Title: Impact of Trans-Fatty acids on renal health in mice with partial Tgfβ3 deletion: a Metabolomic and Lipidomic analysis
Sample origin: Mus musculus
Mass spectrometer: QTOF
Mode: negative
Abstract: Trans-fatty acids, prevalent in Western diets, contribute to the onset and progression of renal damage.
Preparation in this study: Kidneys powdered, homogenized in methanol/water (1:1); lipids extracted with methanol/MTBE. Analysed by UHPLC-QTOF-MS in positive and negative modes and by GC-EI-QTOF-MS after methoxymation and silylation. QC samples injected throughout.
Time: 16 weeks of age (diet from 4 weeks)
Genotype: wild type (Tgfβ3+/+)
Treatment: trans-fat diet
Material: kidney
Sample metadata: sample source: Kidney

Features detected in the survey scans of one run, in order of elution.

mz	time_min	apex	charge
194.899	33.67	1.3e3	-
258.987	33.67	1.2e3	-
455.800	33.69	2.2e3	-
186.879	33.69	1.3e3	-
84.939	33.69	1.2e3	-
444.009	33.69	1.1e3	-
465.789	33.69	1.0e3	-
366.907	33.70	2.4e3	-
788.943	33.70	1.5e3	-
118.980	33.70	1.3e3	-
597.738	33.70	9.6e2	-
202.929	33.72	3.3e3	-
269.131	33.72	1.6e3	-
420.791	33.72	1.4e3	-
143.940	33.72	1.1e3	-
532.024	33.72	1.0e3	-
500.787	33.72	9.8e2	-
117.935	33.74	1.8e3	-
488.963	33.74	1.4e3	-
538.959	33.74	1.3e3	-
150.912	33.74	1.1e3	-
688.949	33.75	2.2e3	-
224.908	33.75	2.0e3	-
221.025	33.75	1.7e3	-
438.965	33.75	1.5e3	-
588.957	33.75	1.4e3	-
178.955	33.75	9.9e2	-
638.953	33.77	1.9e3	-
227.999	33.77	1.8e3	-
388.970	33.77	1.5e3	-
208.915	33.77	1.3e3	-
172.881	33.77	1.2e3	-
126.980	33.77	1.0e3	-
234.914	33.77	9.9e2	-
252.904	33.77	9.9e2	-
105.014	33.79	3.1e3	-
253.921	33.79	2.2e3	-
350.860	33.79	2.1e3	-
162.933	33.79	1.8e3	-
248.880	33.79	1.4e3	-
424.785	33.79	1.4e3	-
207.990	33.79	1.1e3	-
391.788	33.79	1.0e3	-
738.946	33.80	2.1e3	-
332.175	33.80	1.1e3	-
260.864	33.80	1.0e3	-
465.787	33.80	9.6e2	-
181.978	33.82	2.1e3	-
222.968	33.82	1.2e3	-
163.985	33.82	1.1e3	-
209.006	33.82	1.0e3	-
230.957	33.84	1.1e3	-
183.008	33.85	2.7e3	-
118.943	33.85	2.6e3	-
146.884	33.85	1.7e3	-
498.788	33.85	1.7e3	-
615.714	33.85	1.5e3	-
379.786	33.85	1.1e3	-
130.927	33.85	1.0e3	-
395.781	33.87	1.5e3	-
660.710	33.87	1.3e3	-
162.951	33.87	1.3e3	-
237.948	33.87	1.2e3	-
253.999	33.87	1.1e3	-
570.717	33.87	1.0e3	-
541.712	33.89	1.5e3	-
132.941	33.89	1.4e3	-
233.948	33.89	1.3e3	-
192.956	33.89	1.2e3	-
195.026	33.89	1.2e3	-
207.974	33.89	1.1e3	-
155.989	33.90	2.7e3	-
278.853	33.90	1.7e3	-
323.902	33.90	1.3e3	-
135.919	33.90	9.5e2	-
190.874	33.92	1.3e3	-
66.995	33.92	1.2e3	-
148.965	33.92	1.2e3	-
469.783	33.94	2.1e3	-
297.903	33.94	2.0e3	-
137.988	33.94	1.7e3	-
177.975	33.94	1.3e3	-
200.998	33.95	2.8e3	-
431.005	33.97	1.5e3	-
327.972	33.99	1.8e3	-
264.897	33.99	1.1e3	-
310.966	34.00	3.1e3	-
266.969	34.00	1.3e3	-
179.911	34.00	1.2e3	-
127.884	34.00	1.2e3	-
145.968	34.00	9.7e2	-
311.963	34.02	1.9e3	-
218.981	34.02	1.0e3	-
356.989	34.05	1.1e3	-
151.889	34.12	1.7e3	-
282.971	34.12	1.0e3	-
222.972	34.12	9.8e2	-
207.976	34.15	1.3e3	-
283.009	34.15	1.1e3	-
207.991	34.17	1.0e3	-
262.971	34.17	9.7e2	-
307.969	34.19	1.4e3	-
285.928	34.19	1.1e3	-
544.967	34.24	1.1e3	-
220.938	34.25	1.3e3	-
213.018	34.27	9.9e2	-
264.902	34.29	1.1e3	-
145.968	34.30	9.9e2	-
336.861	34.34	2.3e3	-
431.006	34.35	2.0e3	-
323.905	34.35	1.1e3	-
207.975	34.37	1.1e3	-
248.583	34.39	1.1e3	-
426.891	34.40	1.9e3	-
310.985	34.42	1.8e3	-
336.862	34.44	1.9e3	-
594.964	34.44	1.8e3	-
386.984	34.44	1.7e3	-
233.949	34.44	1.1e3	-
207.918	34.44	1.0e3	-
192.957	34.45	1.0e3	-
382.989	34.47	1.0e3	-
135.919	34.54	1.0e3	-
500.912	34.55	1.0e3	-
241.071	34.59	1.1e3	-
644.960	34.60	1.9e3	-
237.978	34.60	1.5e3	-
222.971	34.60	9.6e2	-
102.934	34.62	1.2e3	-
580.964	34.65	3.2e3	-
128.975	34.65	2.2e3	-
221.970	34.72	2.0e3	-
184.003	34.72	1.4e3	-
258.917	34.72	9.5e2	-
207.922	34.74	1.2e3	-
145.968	34.74	1.0e3	-
218.884	34.79	1.9e3	-
371.955	34.79	1.2e3	-
292.998	34.79	1.1e3	-
371.005	34.82	1.3e3	-
207.992	34.82	1.1e3	-
209.006	34.85	9.8e2	-
145.897	34.89	9.4e2	-
152.994	34.90	1.5e3	-
453.790	34.99	1.1e3	-
192.955	34.99	9.5e2	-
253.920	35.02	2.0e3	-
176.930	35.02	9.5e2	-
145.947	35.05	2.8e3	-
630.960	35.12	2.5e3	-
297.903	35.12	1.3e3	-
694.956	35.15	2.1e3	-
137.900	35.15	9.3e2	-
135.919	35.17	9.6e2	-
236.967	35.24	1.4e3	-
152.994	35.25	1.3e3	-
405.047	35.27	1.0e3	-
336.864	35.29	1.4e3	-
304.031	35.32	9.5e2	-
145.947	35.34	2.4e3	-
222.973	35.39	1.0e3	-
154.991	35.40	3.2e3	-
221.969	35.40	1.8e3	-
218.884	35.40	1.6e3	-
292.980	35.40	1.4e3	-
414.006	35.42	9.3e2	-
336.860	35.44	1.3e3	-
308.859	35.50	9.8e2	-
680.957	35.52	2.0e3	-
145.898	35.54	1.1e3	-
494.878	35.57	9.3e2	-
744.953	35.60	2.2e3	-
353.859	35.62	1.1e3	-
264.907	35.65	9.4e2	-
158.942	35.70	1.0e3	-
224.907	35.70	9.8e2	-
292.982	35.70	9.7e2	-
297.907	35.72	1.0e3	-
215.866	35.74	1.0e3	-
235.926	35.75	2.8e3	-
336.860	35.75	1.3e3	-
345.957	35.97	1.0e3	-
336.864	36.02	1.2e3	-
300.938	36.04	1.0e3	-
257.009	36.05	1.6e3	-
363.926	36.07	9.7e2	-
292.998	36.09	1.0e3	-
310.986	36.10	1.3e3	-
336.859	36.10	1.3e3	-
297.901	36.15	1.1e3	-
188.933	36.19	9.6e2	-
146.920	36.19	9.6e2	-
236.952	36.22	2.0e3	-
310.985	36.22	1.3e3	-
248.964	36.22	1.2e3	-
102.934	36.22	1.1e3	-
158.892	36.24	9.4e2	-
154.991	36.32	3.2e3	-
236.968	36.42	1.1e3	-
152.994	36.44	1.2e3	-
371.005	36.45	1.2e3	-
235.925	36.47	2.6e3	-
188.933	36.49	1.1e3	-
297.901	36.50	9.6e2	-
236.949	36.62	1.6e3	-
235.925	36.64	2.1e3	-
310.985	36.70	1.3e3	-
207.921	36.70	1.0e3	-
221.967	36.74	1.2e3	-
327.971	36.74	1.2e3	-
336.863	36.84	1.3e3	-
218.885	36.85	1.4e3	-
158.893	36.85	9.7e2	-
152.994	36.87	1.2e3	-
102.934	37.00	9.9e2	-
336.861	37.02	1.4e3	-
310.985	37.15	1.3e3	-
327.969	37.19	1.0e3	-
256.954	37.27	1.6e3	-
182.913	37.29	1.0e3	-
221.971	37.32	1.4e3	-
336.874	37.32	1.0e3	-
152.994	37.34	1.2e3	-
235.926	37.42	2.3e3	-
151.889	37.45	1.2e3	-
181.977	37.49	9.6e2	-
311.960	37.59	1.1e3	-
235.925	37.64	2.3e3	-
221.975	37.64	1.1e3	-
310.985	37.70	1.2e3	-
292.980	37.75	1.0e3	-
258.987	37.87	1.1e3	-
221.969	37.89	1.2e3	-
145.898	37.90	9.5e2	-
218.886	37.94	1.1e3	-
327.967	37.95	9.8e2	-
140.960	37.95	9.3e2	-
330.977	38.02	1.0e3	-
151.891	38.09	1.2e3	-
207.921	38.12	9.7e2	-
188.948	38.14	1.0e3	-
235.925	38.17	2.1e3	-
186.934	38.22	1.0e3	-
221.971	38.29	1.3e3	-
366.907	38.32	9.4e2	-
207.920	38.39	9.4e2	-
221.967	38.47	1.2e3	-
330.976	38.47	1.0e3	-
218.885	38.54	1.0e3	-
310.986	38.54	1.0e3	-
311.965	38.62	1.2e3	-
258.916	38.64	1.0e3	-
386.982	38.70	1.1e3	-
221.970	38.77	1.2e3	-
235.926	38.84	2.4e3	-
209.006	38.87	9.6e2	-
158.941	38.97	9.6e2	-
137.987	39.04	9.4e2	-
221.968	39.05	1.1e3	-
311.963	39.07	1.1e3	-
235.925	39.10	1.8e3	-
102.934	39.15	1.5e3	-
255.944	39.17	1.1e3	-
327.970	39.17	9.4e2	-
310.985	39.19	1.1e3	-
330.976	39.29	1.0e3	-
236.954	39.34	1.2e3	-
297.902	39.42	9.4e2	-
164.931	39.49	1.0e3	-
236.968	39.49	9.6e2	-
255.944	39.52	9.6e2	-
292.981	39.75	1.1e3	-
93.035	39.84	2.5e3	-
235.925	39.89	1.7e3	-
